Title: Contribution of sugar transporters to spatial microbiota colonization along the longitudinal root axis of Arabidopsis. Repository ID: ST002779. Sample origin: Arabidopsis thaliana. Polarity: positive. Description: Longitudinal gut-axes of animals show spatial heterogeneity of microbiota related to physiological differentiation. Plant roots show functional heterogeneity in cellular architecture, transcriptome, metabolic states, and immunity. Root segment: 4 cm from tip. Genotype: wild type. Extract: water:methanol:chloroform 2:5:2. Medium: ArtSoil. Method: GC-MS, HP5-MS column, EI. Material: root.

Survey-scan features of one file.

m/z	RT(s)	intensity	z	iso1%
75.104	468	1.3e4	-	-
127.021	468	1.2e4	-	-
143.012	468	1.1e4	1	10
61.011	468	1.1e4	-	-
88.018	468	9.8e3	-	-
64.011	468	8.9e3	-	-
70.019	468	7.5e3	-	-
200.068	468	6.7e3	1	13
80.996	468	6.3e3	-	-
109.013	468	6.2e3	-	-
232.039	468	6.1e3	-	-
100.020	468	5.9e3	-	-
120.030	468	4.6e3	-	-
71.030	468	4.2e3	-	-
88.052	468	3.8e3	-	-
158.061	468	3.7e3	-	-
86.034	468	3.3e3	-	-
121.032	468	2.5e3	-	-
103.997	468	2.3e3	-	-
62.001	468	2.3e3	-	-
195.035	468	1.6e4	1	9
126.014	468	7.0e3	-	-
227.054	468	5.1e3	-	-
95.031	468	2.8e3	-	-
92.035	468	2.3e3	-	-
215.143	469	2.4e3	-	-
369.116	470	1.3e4	1	37
265.015	470	4.4e3	1	29
207.029	470	4.2e3	-	-
248.985	470	3.4e3	-	-
117.034	471	4.3e3	-	-
156.045	471	2.6e3	-	-
218.108	472	2.6e3	-	-
144.118	472	1.8e4	-	-
193.102	474	2.6e3	-	-
169.028	474	5.6e3	-	-
169.029	477	4.3e3	1	14
227.110	478	2.6e3	-	-
159.117	480	3.9e3	-	-
248.984	482	1.7e4	1	27
267.015	482	5.6e3	-	-
190.999	482	5.5e3	1	24
150.051	482	4.9e3	-	-
299.064	482	3.3e3	1	23
207.029	483	1.6e4	1	19
74.045	483	1.4e4	-	-
131.034	483	1.4e4	-	-
130.061	483	8.9e3	-	-
66.020	483	8.6e3	-	-
173.056	483	8.0e3	-	-
99.036	483	7.7e3	-	-
266.015	483	7.4e3	-	-
146.079	483	7.1e3	-	-
133.040	483	6.2e3	-	-
117.026	483	5.4e3	-	-
132.033	483	5.4e3	-	-
100.019	483	3.3e3	-	-
205.015	483	2.8e3	-	-
115.002	483	2.7e3	-	-
285.042	483	2.7e3	-	-
87.030	483	2.5e3	-	-
151.041	483	2.4e3	-	-
233.098	483	3.1e3	-	-
117.067	483	2.4e3	-	-
133.034	484	3.0e3	-	-
100.055	484	2.4e3	-	-
86.041	484	6.1e3	-	-
155.040	484	6.7e3	-	-
110.020	485	7.7e3	1	6
186.003	485	2.2e3	-	-
248.074	488	2.4e3	-	-
248.072	488	2.4e3	1	27
180.082	489	1.4e4	1	17
106.064	489	1.1e4	-	-
117.071	489	1.7e4	-	-
131.086	489	1.0e4	1	13
116.064	489	8.2e3	-	-
101.041	489	6.2e3	1	12
66.020	489	4.8e3	-	-
118.069	489	2.4e3	-	-
89.040	489	3.9e3	-	-
103.054	489	2.4e3	-	-
191.091	489	2.2e3	-	-
100.074	490	5.3e3	-	-
127.058	490	2.5e3	-	-
194.072	492	3.1e3	-	-
110.019	492	1.5e4	1	4
336.039	492	7.3e3	1	22
227.028	492	2.3e3	-	-
241.043	493	3.8e3	-	-
71.084	493	2.4e3	-	-
190.168	498	6.0e3	1	16
91.052	498	3.3e3	-	-
132.081	499	1.8e4	1	14
144.045	499	4.2e3	-	-
85.099	500	4.5e3	-	-
71.084	500	3.7e3	-	-
131.044	500	6.1e3	-	-
117.035	500	1.7e4	1	13
201.127	500	1.7e4	1	16
